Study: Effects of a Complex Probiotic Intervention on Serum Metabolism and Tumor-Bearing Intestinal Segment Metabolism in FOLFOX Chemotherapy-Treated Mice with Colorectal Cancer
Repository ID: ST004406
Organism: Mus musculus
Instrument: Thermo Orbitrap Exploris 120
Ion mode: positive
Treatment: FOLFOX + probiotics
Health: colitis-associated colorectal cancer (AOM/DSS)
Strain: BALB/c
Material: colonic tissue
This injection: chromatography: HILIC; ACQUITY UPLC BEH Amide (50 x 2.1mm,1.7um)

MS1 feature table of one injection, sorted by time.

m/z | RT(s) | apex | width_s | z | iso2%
778.561 | 25 | 2.6e5 | 5 | - | -
294.145 | 25 | 2.1e5 | 5 | - | -
923.503 | 25 | 2.0e5 | 3 | - | -
809.583 | 25 | 1.3e5 | 9 | - | -
833.579 | 25 | 1.2e5 | 3 | - | -
318.281 | 26 | 1.1e6 | 2 | - | -
784.548 | 26 | 8.9e5 | 7 | 1 | 24
781.548 | 26 | 8.1e5 | 13 | - | -
808.549 | 26 | 8.0e5 | 7 | 1 | 17
219.134 | 26 | 7.9e5 | 4 | - | -
805.548 | 26 | 6.2e5 | 13 | 1 | -
759.565 | 26 | 5.8e5 | 4 | - | -
802.558 | 26 | 5.2e5 | 8 | 1 | 27
150.055 | 26 | 4.8e5 | 3 | - | -
826.558 | 26 | 4.5e5 | 7 | 1 | 26
304.285 | 26 | 3.7e5 | 3 | - | -
757.549 | 26 | 3.5e5 | 13 | 1 | -
900.558 | 26 | 3.3e5 | 3 | 1 | -
74.095 | 26 | 3.1e5 | 5 | - | -
256.263 | 26 | 3.1e5 | 3 | - | -
874.543 | 26 | 3.1e5 | 3 | 1 | -
165.102 | 26 | 3.0e5 | 3 | - | -
253.165 | 26 | 2.9e5 | 5 | - | -
907.530 | 26 | 2.9e5 | 3 | - | -
304.186 | 26 | 2.7e5 | 5 | - | -
878.573 | 26 | 2.5e5 | 3 | - | -
760.549 | 26 | 2.5e5 | 9 | 1 | -
876.557 | 26 | 2.4e5 | 3 | - | -
783.563 | 26 | 2.2e5 | 13 | - | -
830.591 | 26 | 1.9e5 | 5 | 1 | -
829.477 | 26 | 1.8e5 | 5 | - | -
776.559 | 26 | 1.6e5 | 2 | - | -
850.543 | 26 | 1.6e5 | 3 | - | -
826.477 | 26 | 1.3e5 | 2 | - | -
831.516 | 26 | 1.3e5 | 4 | - | -
172.087 | 26 | 1.2e5 | 15 | - | -
767.521 | 26 | 1.2e5 | 9 | - | -
731.533 | 26 | 1.2e5 | 7 | - | -
802.478 | 26 | 1.2e5 | 9 | - | -
219.174 | 26 | 1.2e5 | 16 | - | -
786.505 | 26 | 1.2e5 | 9 | - | -
823.488 | 26 | 1.1e5 | 7 | - | -
394.353 | 26 | 1.0e5 | 12 | - | -
790.597 | 26 | 1.0e5 | 8 | - | -
293.896 | 26 | 9.7e4 | 5 | - | -
179.063 | 26 | 9.5e4 | 14 | - | -
226.159 | 26 | 9.1e4 | 14 | - | -
610.184 | 26 | 8.7e4 | 14 | - | -
734.532 | 26 | 8.7e4 | 9 | - | -
158.096 | 26 | 8.2e4 | 14 | - | -
174.127 | 26 | 7.0e4 | 12 | - | -
205.118 | 26 | 6.2e5 | 3 | - | -
796.589 | 26 | 4.7e5 | 4 | - | -
762.564 | 26 | 4.3e5 | 9 | 1 | -
812.581 | 26 | 3.1e5 | 7 | 1 | -
182.081 | 26 | 2.9e5 | 3 | - | -
805.477 | 26 | 1.7e5 | 8 | - | -
807.513 | 26 | 1.0e5 | 10 | - | -
493.303 | 26 | 9.6e4 | 10 | - | -
658.510 | 26 | 8.7e4 | 9 | - | -
165.138 | 26 | 7.6e4 | 14 | - | -
408.368 | 26 | 7.0e4 | 13 | - | -
246.242 | 27 | 7.7e5 | 2 | - | -
722.554 | 27 | 5.7e5 | 2 | - | -
314.207 | 27 | 5.0e5 | 4 | - | -
89.071 | 27 | 4.1e5 | 4 | - | -
231.087 | 27 | 2.7e5 | 3 | - | -
170.071 | 27 | 2.7e5 | 8 | - | -
772.584 | 27 | 2.3e5 | 3 | - | -
535.035 | 27 | 2.3e5 | 3 | - | -
145.076 | 27 | 1.8e5 | 9 | - | -
770.569 | 27 | 1.7e5 | 4 | - | -
214.180 | 27 | 1.6e5 | 3 | - | -
98.096 | 27 | 7.5e4 | 15 | - | -
283.128 | 28 | 1.0e6 | 3 | - | -
124.052 | 28 | 9.1e5 | 3 | - | -
279.137 | 28 | 5.3e5 | 2 | - | -
395.108 | 28 | 4.1e5 | 5 | 1 | -
286.310 | 28 | 3.7e5 | 3 | - | -
149.074 | 28 | 3.2e5 | 3 | - | -
80.049 | 28 | 2.7e5 | 3 | - | -
482.360 | 28 | 2.6e5 | 3 | - | -
336.167 | 28 | 2.5e5 | 2 | - | -
746.569 | 28 | 2.4e5 | 3 | - | -
308.160 | 28 | 1.7e5 | 3 | - | -
89.107 | 28 | 1.5e5 | 11 | - | -
537.259 | 28 | 1.4e5 | 3 | - | -
439.319 | 28 | 1.3e5 | 3 | - | -
142.869 | 28 | 1.2e5 | 3 | - | -
223.071 | 28 | 1.1e5 | 9 | - | -
98.071 | 28 | 7.8e4 | 15 | - | -
218.092 | 28 | 1.0e6 | 7 | 1 | -
146.060 | 28 | 8.1e5 | 7 | 1 | -
437.302 | 28 | 7.6e5 | 3 | 1 | -
89.060 | 28 | 2.5e5 | 3 | - | -
744.554 | 28 | 2.3e5 | 3 | - | -
147.055 | 28 | 1.6e5 | 14 | - | -
459.284 | 28 | 1.5e5 | 3 | - | -
133.086 | 28 | 1.2e5 | 3 | - | -
139.123 | 28 | 9.3e4 | 16 | - | -
112.058 | 28 | 9.2e4 | 8 | - | -
282.142 | 28 | 8.8e4 | 6 | - | -
207.160 | 28 | 8.6e4 | 8 | - | -
337.104 | 29 | 9.6e5 | 3 | - | -
130.086 | 29 | 9.3e5 | 3 | - | -
344.207 | 29 | 7.9e5 | 3 | 1 | -
256.175 | 29 | 7.9e5 | 3 | - | -
411.287 | 29 | 6.7e5 | 3 | 1 | -
299.149 | 29 | 4.2e5 | 5 | - | -
328.321 | 29 | 3.7e5 | 3 | - | -
277.104 | 29 | 3.6e5 | 3 | - | -
100.076 | 29 | 2.6e5 | 16 | - | -
110.071 | 29 | 1.7e5 | 10 | - | -
433.269 | 29 | 1.6e5 | 5 | - | -
456.345 | 29 | 1.5e5 | 4 | - | -
165.075 | 29 | 1.3e5 | 4 | - | -
310.310 | 29 | 1.2e5 | 3 | - | -
200.902 | 29 | 1.0e5 | 9 | - | -
192.944 | 29 | 9.2e4 | 4 | - | -
300.201 | 30 | 1.1e6 | 4 | 1 | -
131.118 | 30 | 9.3e5 | 3 | - | -
107.967 | 30 | 6.8e5 | 7 | - | -
86.096 | 30 | 6.5e5 | 5 | - | -
218.211 | 30 | 5.9e5 | 3 | - | -
123.940 | 30 | 5.4e5 | 7 | - | -
495.319 | 30 | 4.6e5 | 11 | 1 | -
328.233 | 30 | 3.6e5 | 4 | - | -
126.055 | 30 | 2.9e5 | 4 | - | -
168.025 | 30 | 2.8e5 | 11 | - | -
349.208 | 30 | 2.8e5 | 3 | - | -
290.171 | 30 | 2.2e5 | 6 | - | -
318.148 | 30 | 1.7e5 | 4 | - | -
187.144 | 30 | 1.5e5 | 3 | - | -
304.150 | 30 | 1.5e5 | 3 | - | -
102.091 | 30 | 1.3e5 | 18 | - | -
75.055 | 30 | 1.3e5 | 9 | - | -
286.139 | 30 | 1.1e5 | 3 | - | -
309.869 | 30 | 9.7e4 | 5 | - | -
240.866 | 30 | 6.6e4 | 5 | - | -
290.269 | 30 | 1.0e6 | 4 | 1 | -
283.175 | 30 | 9.8e5 | 4 | - | -
235.129 | 30 | 4.1e5 | 3 | - | -
149.071 | 30 | 2.6e5 | 10 | - | -
129.066 | 30 | 1.9e5 | 7 | - | -
156.102 | 30 | 1.9e5 | 4 | - | -
305.157 | 30 | 1.7e5 | 3 | - | -
113.071 | 30 | 1.6e5 | 16 | - | -
500.275 | 30 | 1.2e5 | 9 | - | -
206.138 | 30 | 8.9e4 | 4 | - | -
157.097 | 30 | 7.4e4 | 5 | - | -
205.118 | 31 | 6.8e5 | 3 | - | -
274.176 | 31 | 6.5e5 | 4 | - | -
298.274 | 31 | 6.3e5 | 4 | - | -
246.152 | 31 | 4.9e5 | 4 | - | -
380.279 | 31 | 4.7e5 | 4 | - | -
375.214 | 31 | 3.3e5 | 4 | - | -
280.263 | 31 | 3.0e5 | 4 | - | -
335.221 | 31 | 2.9e5 | 4 | - | -
391.188 | 31 | 2.9e5 | 3 | - | -
370.258 | 31 | 1.8e5 | 4 | - | -
317.211 | 31 | 1.8e5 | 3 | - | -
272.233 | 31 | 1.4e5 | 3 | - | -
352.248 | 31 | 1.4e5 | 3 | - | -
209.165 | 31 | 1.3e5 | 15 | - | -
195.149 | 31 | 1.2e5 | 15 | - | -
101.071 | 31 | 1.1e5 | 8 | - | -
364.186 | 31 | 9.8e4 | 5 | - | -
163.123 | 31 | 9.1e4 | 5 | - | -
516.249 | 31 | 9.1e4 | 8 | - | -
155.081 | 31 | 7.8e4 | 5 | - | -
398.290 | 32 | 9.2e5 | 5 | 1 | -
178.971 | 32 | 8.7e5 | 5 | - | -
581.239 | 32 | 6.3e5 | 8 | 1 | 8
125.071 | 32 | 4.3e5 | 14 | - | -
266.930 | 32 | 4.0e5 | 5 | - | -
194.945 | 32 | 3.5e5 | 4 | - | -
327.201 | 32 | 3.1e5 | 4 | - | -
223.056 | 32 | 2.8e5 | 3 | - | -
239.034 | 32 | 2.2e5 | 3 | - | -
690.917 | 32 | 1.8e5 | 3 | - | -
494.898 | 32 | 1.8e5 | 3 | - | -
229.154 | 32 | 1.7e5 | 3 | - | -
372.259 | 32 | 1.6e5 | 4 | - | -
125.107 | 32 | 1.4e5 | 16 | - | -
706.891 | 32 | 1.0e5 | 3 | - | -
192.030 | 32 | 8.7e4 | 8 | - | -
144.982 | 32 | 8.0e4 | 7 | - | -
139.086 | 32 | 7.4e4 | 14 | - | -
382.296 | 32 | 7.4e4 | 3 | - | -
462.950 | 32 | 1.1e6 | 3 | 1 | 9
478.924 | 32 | 7.5e5 | 3 | 1 | 15
446.976 | 32 | 6.1e5 | 3 | 1 | -
162.998 | 32 | 5.5e5 | 5 | - | -
201.123 | 32 | 5.4e5 | 3 | - | -
674.943 | 32 | 1.9e5 | 3 | - | -
135.044 | 32 | 1.9e5 | 9 | - | -
412.895 | 32 | 1.4e5 | 4 | - | -
198.007 | 32 | 1.4e5 | 3 | - | -
393.921 | 32 | 1.3e5 | 3 | - | -
440.958 | 32 | 1.2e5 | 3 | - | -
719.584 | 32 | 9.7e4 | 3 | - | -
409.895 | 32 | 8.8e4 | 3 | - | -
90.055 | 33 | 1.1e6 | 5 | - | -
88.076 | 33 | 8.0e5 | 5 | - | -
108.055 | 33 | 5.8e5 | 10 | - | -
337.085 | 33 | 4.7e5 | 4 | 1 | -
698.556 | 33 | 3.2e5 | 3 | 1 | -
396.921 | 33 | 2.3e5 | 4 | - | -
296.135 | 33 | 2.2e5 | 3 | - | -
179.118 | 33 | 1.9e5 | 16 | - | -
310.140 | 33 | 1.7e5 | 3 | - | -
231.134 | 33 | 1.7e5 | 5 | - | -
115.050 | 33 | 1.4e5 | 3 | - | -
122.071 | 33 | 1.3e5 | 11 | - | -
380.947 | 33 | 1.1e5 | 3 | - | -
416.285 | 33 | 1.0e5 | 3 | - | -
371.228 | 33 | 1.0e5 | 3 | - | -
172.058 | 33 | 9.1e4 | 16 | - | -
186.066 | 33 | 7.6e4 | 6 | - | -
296.099 | 33 | 7.1e4 | 3 | - | -
175.144 | 34 | 3.5e5 | 3 | - | -
124.024 | 34 | 3.4e5 | 10 | - | -
117.102 | 34 | 3.4e5 | 3 | - | -
330.202 | 34 | 2.8e5 | 4 | - | -
113.046 | 34 | 2.5e5 | 12 | - | -
335.934 | 34 | 2.5e5 | 3 | - | -
162.066 | 34 | 2.1e5 | 4 | - | -
351.908 | 34 | 1.9e5 | 4 | - | -
85.076 | 34 | 1.8e5 | 8 | - | -
152.070 | 34 | 1.7e5 | 8 | - | -
127.086 | 34 | 1.3e5 | 9 | - | -
163.050 | 34 | 1.1e5 | 14 | - | -
137.107 | 34 | 1.1e5 | 16 | - | -
143.081 | 34 | 9.8e4 | 8 | - | -
165.954 | 34 | 7.4e4 | 8 | - | -
140.002 | 35 | 9.7e5 | 13 | - | -
426.321 | 35 | 9.4e5 | 2 | - | -
184.003 | 35 | 3.4e5 | 11 | - | -
175.050 | 35 | 2.6e5 | 6 | - | -
246.145 | 35 | 2.2e5 | 5 | - | -
188.175 | 35 | 2.0e5 | 11 | - | -
87.055 | 35 | 1.8e5 | 8 | - | -
116.143 | 35 | 1.5e5 | 16 | - | -
302.088 | 35 | 1.4e5 | 3 | - | -
396.274 | 35 | 1.4e5 | 3 | - | -
120.102 | 35 | 1.4e5 | 13 | - | -
284.077 | 35 | 1.3e5 | 3 | - | -
75.093 | 35 | 1.0e5 | 15 | - | -
181.028 | 35 | 1.1e6 | 14 | - | -
804.590 | 35 | 8.5e5 | 2 | - | -
153.066 | 35 | 4.8e5 | 2 | - | -
260.160 | 35 | 4.5e5 | 3 | - | -
560.327 | 35 | 3.5e5 | 8 | - | -
167.048 | 35 | 2.7e5 | 12 | - | -
166.051 | 35 | 2.1e5 | 12 | - | -
516.300 | 35 | 1.8e5 | 3 | - | -
89.115 | 35 | 1.6e5 | 7 | - | -
800.556 | 36 | 9.4e5 | 2 | - | -
221.113 | 36 | 9.0e5 | 3 | - | -
173.092 | 36 | 2.8e5 | 3 | - | -
821.584 | 37 | 1.1e6 | 2 | - | -
825.612 | 37 | 7.5e5 | 3 | - | -
541.261 | 37 | 5.1e5 | 5 | - | -
604.352 | 37 | 3.9e5 | 3 | - | -
86.285 | 37 | 3.3e5 | 3 | - | -
453.209 | 37 | 2.4e5 | 3 | - | -
497.235 | 37 | 1.8e5 | 8 | - | -
86.950 | 37 | 7.6e5 | 3 | - | -
80.615 | 37 | 7.1e5 | 3 | - | -
83.618 | 37 | 4.9e5 | 3 | - | -
86.840 | 37 | 3.5e5 | 3 | - | -
89.395 | 37 | 3.3e5 | 2 | - | -
195.644 | 37 | 3.2e5 | 3 | - | -
88.510 | 37 | 3.0e5 | 3 | - | -
90.291 | 38 | 1.1e6 | 3 | - | -
564.358 | 38 | 9.5e5 | 8 | - | -
91.054 | 38 | 6.8e5 | 3 | - | -
90.403 | 38 | 6.5e5 | 3 | - | -
90.515 | 38 | 4.3e5 | 3 | - | -
85.172 | 38 | 2.6e5 | 5 | - | -
88.062 | 38 | 2.6e5 | 4 | - | -
74.098 | 38 | 2.2e5 | 13 | - | -
778.533 | 39 | 9.2e5 | 3 | 1 | -
87.736 | 39 | 7.9e5 | 3 | - | -
82.733 | 39 | 7.8e5 | 4 | - | -
85.395 | 39 | 5.8e5 | 5 | - | -
696.494 | 39 | 5.2e5 | 3 | - | -
797.080 | 39 | 5.2e5 | 3 | - | -
714.542 | 39 | 4.3e5 | 4 | 1 | -
796.077 | 39 | 3.9e5 | 4 | - | -
710.511 | 39 | 3.7e5 | 4 | - | -
648.378 | 39 | 3.6e5 | 10 | - | -
85.507 | 39 | 2.6e5 | 3 | - | -
608.383 | 39 | 1.0e6 | 9 | - | -
184.073 | 39 | 9.8e5 | 8 | - | -
83.068 | 39 | 6.6e5 | 4 | - | -
784.077 | 39 | 5.0e5 | 3 | 1 | -
818.640 | 39 | 4.8e5 | 3 | - | -
783.067 | 39 | 4.0e5 | 5 | - | -
82.844 | 39 | 3.9e5 | 4 | - | -
190.148 | 39 | 3.0e5 | 3 | - | -
629.315 | 39 | 2.9e5 | 4 | - | -
85.843 | 39 | 2.7e5 | 3 | - | -
84.062 | 40 | 9.5e5 | 5 | - | -
770.060 | 40 | 3.1e5 | 5 | - | -
168.065 | 40 | 2.8e5 | 17 | - | -
698.510 | 40 | 2.6e5 | 5 | - | -
84.844 | 40 | 2.4e5 | 3 | - | -
189.644 | 40 | 2.2e5 | 5 | - | -
738.506 | 40 | 7.7e5 | 7 | 1 | -
79.842 | 40 | 6.1e5 | 5 | - | -
771.066 | 40 | 5.2e5 | 5 | - | -
82.953 | 40 | 4.5e5 | 5 | - | -
758.062 | 40 | 3.3e5 | 7 | - | -
79.953 | 40 | 2.3e5 | 5 | - | -
82.281 | 40 | 2.2e5 | 5 | - | -
78.061 | 40 | 1.5e5 | 5 | - | -
674.510 | 41 | 1.0e6 | 6 | 1 | -
652.411 | 41 | 9.8e5 | 7 | 1 | -
81.171 | 41 | 9.1e5 | 5 | - | -
366.336 | 41 | 5.7e5 | 3 | - | -
82.729 | 41 | 4.6e5 | 5 | - | -
772.072 | 41 | 4.3e5 | 6 | - | -
752.518 | 41 | 4.1e5 | 4 | 1 | -
759.067 | 41 | 3.8e5 | 3 | - | -
180.086 | 41 | 3.6e5 | 5 | - | -
81.842 | 41 | 3.6e5 | 5 | - | -
692.405 | 41 | 3.4e5 | 9 | - | -
1137.340 | 41 | 2.6e5 | 3 | - | -
609.388 | 41 | 2.4e5 | 8 | - | -
673.339 | 41 | 2.2e5 | 3 | - | -
82.840 | 41 | 1.6e5 | 5 | - | -
183.140 | 41 | 1.6e5 | 5 | - | -
83.838 | 41 | 1.6e5 | 5 | - | -
80.066 | 41 | 1.4e5 | 4 | - | -
340.320 | 42 | 9.9e5 | 3 | 1 | -
184.205 | 42 | 2.8e5 | 3 | - | -
768.495 | 42 | 2.6e5 | 6 | 1 | -
82.505 | 42 | 2.2e5 | 5 | - | -
604.353 | 42 | 2.0e5 | 5 | - | -
757.051 | 42 | 1.9e5 | 7 | - | -
614.483 | 42 | 1.8e5 | 20 | - | -
339.289 | 42 | 1.6e5 | 11 | - | -
521.335 | 42 | 1.3e5 | 8 | - | -
150.058 | 42 | 1.2e5 | 3 | - | -
78.505 | 42 | 1.1e6 | 2 | - | -
318.279 | 42 | 3.5e5 | 5 | - | -
540.446 | 42 | 3.0e5 | 23 | - | -
736.434 | 42 | 2.9e5 | 7 | 1 | -
314.305 | 42 | 2.9e5 | 3 | - | -
80.062 | 42 | 2.3e5 | 5 | - | -
509.287 | 42 | 2.3e5 | 5 | - | -
200.996 | 42 | 2.1e5 | 11 | - | -
199.001 | 43 | 4.9e5 | 34 | - | -
702.506 | 43 | 4.1e5 | 7 | 1 | -
372.243 | 43 | 3.8e5 | 3 | - | -
78.281 | 43 | 3.6e5 | 5 | - | -
104.992 | 43 | 3.4e5 | 28 | - | -
300.191 | 43 | 2.9e5 | 7 | - | -
79.838 | 43 | 2.8e5 | 6 | - | -
79.614 | 43 | 2.7e5 | 5 | - | -
726.504 | 43 | 2.6e5 | 3 | 1 | -
184.108 | 43 | 2.6e5 | 4 | - | -
780.456 | 43 | 2.2e5 | 7 | 1 | -
85.076 | 43 | 1.9e5 | 26 | - | -
326.232 | 43 | 1.9e5 | 5 | - | -
678.541 | 43 | 1.8e5 | 6 | - | -
78.392 | 43 | 1.4e5 | 4 | - | -
76.951 | 43 | 1.3e5 | 3 | - | -
79.725 | 43 | 1.1e5 | 4 | - | -
78.728 | 43 | 1.0e5 | 3 | - | -
728.520 | 44 | 1.1e6 | 8 | 1 | -
714.506 | 44 | 8.1e5 | 6 | 1 | -
696.437 | 44 | 6.9e5 | 8 | 1 | -
78.616 | 44 | 5.8e5 | 5 | - | -
676.526 | 44 | 3.8e5 | 5 | 1 | -
113.071 | 44 | 2.6e5 | 4 | - | -
353.232 | 44 | 2.5e5 | 7 | - | -
381.188 | 44 | 2.5e5 | 5 | - | -
628.195 | 44 | 1.6e5 | 11 | - | -
173.071 | 44 | 3.4e5 | 27 | - | -
125.071 | 44 | 3.4e5 | 108 | - | -
217.118 | 44 | 2.2e5 | 3 | - | -
702.213 | 44 | 1.8e5 | 13 | 1 | 57
120.065 | 44 | 1.7e5 | 26 | - | -
742.476 | 44 | 1.5e5 | 3 | - | -
712.489 | 44 | 1.2e5 | 9 | - | -
122.071 | 44 | 1.2e5 | 67 | - | -
371.290 | 44 | 1.0e5 | 5 | - | -
207.097 | 45 | 1.1e6 | 4 | - | -
692.520 | 45 | 1.0e6 | 5 | 1 | 11
177.087 | 45 | 5.4e5 | 3 | - | -
744.496 | 45 | 4.9e5 | 5 | 1 | -
664.526 | 45 | 3.2e5 | 4 | 1 | -
163.042 | 45 | 2.7e5 | 3 | - | -
299.079 | 45 | 2.7e5 | 3 | - | -
399.246 | 45 | 2.0e5 | 8 | - | -
754.477 | 45 | 1.9e5 | 5 | - | -
676.490 | 45 | 1.8e5 | 4 | - | -
776.231 | 45 | 1.5e5 | 12 | - | -
